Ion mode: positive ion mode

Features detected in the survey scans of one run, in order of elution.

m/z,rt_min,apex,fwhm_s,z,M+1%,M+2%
624.620,14.98,3.0e1,5,-,-,-
651.631,14.98,1.8e1,3,-,-,-
536.497,14.98,4.7e1,5,-,-,-
606.571,14.98,4.6e1,4,-,-,-
520.470,14.98,4.6e1,9,-,-,-
616.555,14.98,3.3e1,6,-,-,-
632.584,14.98,3.1e1,4,-,-,-
607.587,14.98,3.0e1,11,-,-,-
602.557,14.98,2.8e1,7,-,-,-
676.654,14.98,2.0e1,4,-,-,-
628.552,14.98,1.6e1,6,-,-,-
165.987,14.99,3.1e1,4,-,-,-
478.431,14.99,2.9e1,3,-,-,-
537.499,14.99,2.8e1,8,-,-,-
688.649,14.99,2.0e1,2,-,-,-
143.062,14.99,1.9e1,5,-,-,-
443.325,14.99,1.3e1,5,-,-,-
641.576,14.99,1.2e1,4,-,-,-
167.983,14.99,1.0e1,5,-,-,-
485.459,14.99,9.1e0,3,-,-,-
477.408,14.99,8.1e0,5,-,-,-
566.557,15.00,4.8e1,3,-,-,-
496.471,15.00,4.7e1,5,-,-,-
532.469,15.00,4.0e1,11,-,-,-
590.542,15.00,3.7e1,4,1,57,-
284.905,15.00,2.8e1,12,-,-,-
563.532,15.00,2.2e1,5,-,-,-
516.448,15.00,1.9e1,5,-,-,-
593.580,15.00,1.9e1,4,-,-,-
637.622,15.00,1.8e1,7,-,-,-
490.426,15.00,1.7e1,6,-,-,-
587.514,15.00,1.3e1,5,-,-,-
144.976,15.01,4.0e1,8,-,-,-
145.949,15.01,3.7e1,4,-,-,-
142.983,15.01,3.5e1,8,-,-,-
632.600,15.01,3.3e1,7,-,-,-
519.455,15.01,2.1e1,5,-,-,-
138.969,15.01,2.1e1,10,-,-,-
661.623,15.01,1.9e1,7,-,-,-
603.385,15.01,1.4e1,4,-,-,-
